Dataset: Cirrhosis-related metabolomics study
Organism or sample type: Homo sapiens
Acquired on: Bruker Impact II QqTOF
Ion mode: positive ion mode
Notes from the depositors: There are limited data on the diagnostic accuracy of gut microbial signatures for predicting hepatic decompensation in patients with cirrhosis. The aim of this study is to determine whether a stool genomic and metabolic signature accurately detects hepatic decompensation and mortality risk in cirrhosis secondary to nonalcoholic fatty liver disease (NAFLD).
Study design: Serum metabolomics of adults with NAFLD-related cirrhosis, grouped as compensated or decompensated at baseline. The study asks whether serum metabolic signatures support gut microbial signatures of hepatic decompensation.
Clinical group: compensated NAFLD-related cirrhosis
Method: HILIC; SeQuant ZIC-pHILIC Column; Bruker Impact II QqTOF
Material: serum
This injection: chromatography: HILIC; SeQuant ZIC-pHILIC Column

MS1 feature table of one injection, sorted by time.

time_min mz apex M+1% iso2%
9.50 134.082 4.8e3 - -
9.55 162.113 1.1e6 - -
9.55 114.066 5.4e5 - -
9.55 246.206 2.1e5 - -
9.55 198.098 9.7e4 8 2
9.55 180.087 3.8e4 7 -
9.55 146.118 2.8e4 - -
9.55 145.050 1.2e4 - -
9.55 229.155 1.1e4 - -
9.55 314.341 7.7e3 - -
9.55 144.102 6.4e3 - -
9.55 85.028 3.8e3 - -
9.55 298.346 3.8e3 - -
9.55 284.331 2.5e3 - -
9.60 162.077 4.4e3 - -
9.60 127.039 4.1e3 - -
9.65 104.107 2.3e5 - -
9.65 132.077 2.0e5 4 -
9.75 129.066 6.5e4 7 -
9.75 83.060 2.7e3 - -
9.80 203.053 3.2e4 8 -
9.80 383.116 9.0e3 15 -
9.80 152.038 4.9e3 - -
9.80 126.103 3.9e3 - -
9.80 166.054 3.3e3 - -
9.80 187.097 3.2e3 - -
9.80 88.039 2.5e3 - -
9.85 90.055 1.3e5 3 -
9.85 163.061 2.0e4 7 -
9.85 733.330 8.9e3 77 -
9.85 270.118 6.5e3 - -
9.95 169.036 4.1e4 - -
9.95 134.082 1.6e4 - -
9.95 212.095 6.8e3 - -
10.00 120.066 1.1e5 5 1
10.00 102.055 1.9e4 - -
10.00 74.060 1.6e4 - -
10.05 142.048 9.0e3 - -
10.05 190.119 5.1e3 - -
10.15 169.059 1.4e4 - -
10.20 293.145 5.0e3 - -
10.20 205.130 2.7e3 - -
10.27 147.077 1.3e6 5 1
10.27 130.050 8.1e5 5 1
10.27 84.044 3.9e4 6 -
10.27 101.071 3.3e4 5 -
10.27 118.062 1.3e4 - -
10.32 711.068 1.4e4 27 -
10.32 658.066 7.3e3 12 109
10.32 709.072 6.7e3 34 -
10.32 662.060 6.0e3 10 49
10.32 497.060 3.3e3 - -
10.32 740.567 2.5e3 66 53
10.37 76.039 2.2e4 - -
10.37 713.065 1.6e4 30 82
10.37 605.064 9.0e3 - -
10.37 607.060 8.3e3 56 61
10.37 717.060 7.0e3 12 43
10.37 606.063 6.6e3 - -
10.37 603.067 4.2e3 - -
10.37 656.069 4.1e3 - -
10.37 499.058 4.0e3 - -
10.37 792.569 3.5e3 - -
10.37 793.570 3.4e3 77 75
10.37 604.065 3.3e3 - -
10.37 150.077 2.9e3 - -
10.37 501.054 2.7e3 - -
10.37 552.061 2.5e3 - -
10.37 446.055 2.5e3 - -
10.42 126.022 4.7e4 - -
10.42 137.072 2.8e3 - -
10.46 130.109 4.6e4 7 -
10.51 87.055 1.1e4 - -
10.51 116.035 5.6e3 - -
10.56 176.104 1.6e5 7 1
10.56 159.077 1.2e5 6 -
10.56 133.061 8.4e4 6 1
10.56 102.055 1.5e4 - -
10.56 113.071 8.4e3 - -
10.56 116.071 3.4e3 - -
10.56 117.114 2.6e3 - -
10.61 148.061 1.4e5 6 1
10.61 106.050 7.1e4 4 -
10.61 177.088 1.7e4 10 -
10.61 212.096 9.7e3 - -
10.61 223.093 8.2e3 11 -
10.61 88.039 7.0e3 - -
10.61 155.043 5.7e3 - -
10.61 162.076 3.4e3 - -
10.66 170.093 1.2e4 9 -
10.66 198.098 6.7e3 - -
10.66 294.154 5.6e3 - -
10.66 199.069 4.7e3 - -
10.66 128.032 3.8e3 - -
10.66 145.050 2.7e3 - -
10.71 276.119 4.2e4 12 -
10.71 280.139 9.2e3 14 -
10.71 288.074 6.4e3 - -
10.71 262.129 3.7e3 - -
10.76 205.082 3.9e3 - -
10.79 134.045 1.0e4 - -
10.79 156.027 2.6e3 - -
10.93 203.053 9.7e3 8 -
10.93 383.116 5.6e3 17 -
10.93 198.098 3.7e3 - -
10.96 309.129 7.0e3 21 -
11.07 98.975 2.5e3 - -
12.04 241.031 1.7e4 10 11
12.08 263.013 3.5e3 - -
12.25 298.052 3.0e3 - -
12.66 110.072 3.1e3 - -
12.67 156.077 2.1e4 - -
12.78 133.028 2.9e4 - -
12.78 315.231 2.9e3 - -
12.83 310.192 2.8e3 - -
13.02 170.093 4.0e3 11 -
13.03 156.077 2.2e4 9 -
13.06 110.072 3.6e3 - -
14.09 83.022 3.3e3 - -
14.50 203.151 8.6e3 - -
14.50 246.206 2.5e3 - -
14.57 189.160 5.5e3 - -
14.71 175.145 2.7e3 - -
15.36 161.129 8.6e3 11 -
15.80 309.165 4.6e3 - -
15.98 295.149 3.1e3 22 -
16.14 129.103 4.6e3 - -
16.17 130.087 7.5e4 - -
16.17 293.218 6.3e3 - -
16.17 147.113 2.4e5 7 1
16.17 84.081 8.3e3 - -
16.17 169.095 5.5e3 - -
16.20 131.090 5.7e3 - -
16.34 118.087 6.1e3 - -
16.56 115.087 1.2e4 - -
16.56 70.065 4.0e3 - -
16.59 133.098 7.5e4 7 1
16.59 116.071 4.2e4 6 -
16.60 265.187 4.8e3 15 -
16.65 155.080 3.4e3 - -
16.68 189.135 3.1e3 - -
17.00 175.119 5.3e4 8 -
17.16 197.101 6.5e3 7 -
17.16 486.977 4.7e3 - -
17.16 568.979 3.1e3 - -
17.21 732.985 3.3e3 - -
17.21 650.982 3.0e3 - -
17.26 219.083 5.6e3 - -
17.26 788.004 3.3e3 - -
17.26 706.001 3.0e3 - -
17.31 336.985 3.6e3 - -
17.36 418.989 1.6e4 13 -
17.36 172.980 8.8e3 - -
17.36 90.977 4.8e3 - -
17.36 870.007 2.8e3 54 -
17.41 81.031 1.4e4 - -
17.46 747.000 1.3e4 - -
17.46 918.517 3.8e3 - -
17.51 254.983 2.7e4 8 -
17.51 720.016 2.6e4 16 -
17.51 582.995 1.7e4 18 -
17.51 884.022 1.7e4 24 3
17.51 829.004 1.1e4 23 10
17.51 966.025 1.0e4 26 -
17.51 672.007 7.5e3 15 -
17.51 123.003 5.5e3 - -
17.51 911.007 5.2e3 - -
17.51 959.016 5.2e3 61 -
17.51 795.513 4.7e3 48 -
17.51 597.513 2.5e3 - -
17.56 268.998 9.9e5 6 1
17.56 186.996 6.8e5 4 1
17.56 515.008 3.3e5 13 3
17.56 433.005 3.2e5 10 3
17.56 597.011 1.9e5 15 4
17.56 351.001 1.1e5 10 3
17.56 679.014 1.1e5 19 5
17.56 843.020 6.0e4 23 6
17.56 925.023 2.8e4 25 6
17.56 802.521 1.1e4 11 -
17.56 713.008 1.0e4 - -
17.56 720.518 1.0e4 12 -
17.56 843.522 1.0e4 138 -
17.56 884.525 7.9e3 14 -
17.56 918.015 7.2e3 23 -
17.56 925.525 6.8e3 99 -
17.56 631.005 5.8e3 15 -
17.56 836.514 5.0e3 - -
17.56 993.009 4.6e3 27 13
17.56 877.516 3.7e3 17 -
17.56 672.508 2.8e3 41 -
17.61 104.992 8.5e5 2 1
17.61 761.017 8.6e4 20 5
17.61 802.019 2.5e4 19 -
17.61 500.992 2.4e4 14 -
17.61 638.013 1.8e4 16 -
17.61 664.998 1.5e4 20 10
17.61 761.519 1.2e4 146 -
17.61 877.014 7.7e3 21 -
17.61 679.515 7.5e3 17 -
17.61 638.515 6.4e3 44 -
17.61 754.510 4.7e3 - -
17.61 1000.019 4.2e3 64 -
17.66 754.009 1.1e4 - -
17.66 795.011 1.1e4 21 -
17.66 187.011 8.7e3 - -
17.66 966.528 5.3e3 18 -
17.66 748.004 2.7e3 47 -
17.71 836.013 9.0e3 23 -
17.80 713.510 4.1e3 51 -
18.04 776.990 7.4e3 - -
18.04 858.993 4.5e3 - -
18.09 284.972 4.4e4 6 9
18.09 530.982 2.7e4 15 11
18.09 448.979 2.4e4 14 11
18.09 612.985 1.8e4 17 11
18.09 694.987 1.2e4 19 -
18.09 366.976 1.2e4 10 13
18.09 680.971 4.7e3 28 -
18.09 762.975 3.5e3 - -
18.14 120.967 4.4e4 3 9
18.14 202.970 3.4e4 6 7
18.14 516.967 7.6e3 17 11
18.14 434.963 5.8e3 15 -
18.14 598.970 5.4e3 14 -
18.14 710.960 5.4e3 28 -
18.14 270.957 5.1e3 8 -
18.14 792.964 3.9e3 39 -
18.19 546.956 1.3e4 17 19
18.19 628.959 8.7e3 20 -
18.19 614.943 3.8e3 21 28
18.19 778.948 2.8e3 - -
18.24 300.946 1.6e4 8 16
18.24 464.953 1.3e4 13 16
18.24 382.949 6.8e3 - -
18.24 644.934 4.4e3 20 -
18.24 726.934 2.9e3 - -
18.29 218.944 1.6e4 6 16
18.29 562.930 6.6e3 18 28
18.29 532.939 6.5e3 - -
18.29 450.937 5.2e3 12 17
18.29 630.918 2.8e3 - -
18.33 136.941 6.7e4 3 16
18.33 316.920 5.7e3 10 29
18.33 480.927 5.2e3 13 25
18.33 548.915 4.3e3 - -
18.33 398.923 3.6e3 - -
18.33 286.930 3.4e3 - -
18.33 466.911 3.1e3 - -
18.38 234.917 3.2e3 - -
18.52 122.925 6.0e3 - -
18.56 156.043 2.8e3 - -
21.85 118.087 3.9e3 - -
26.75 83.022 7.1e3 - -
27.53 250.178 2.9e3 - -
27.99 228.196 7.9e3 - -
29.51 73.065 3.5e3 - -
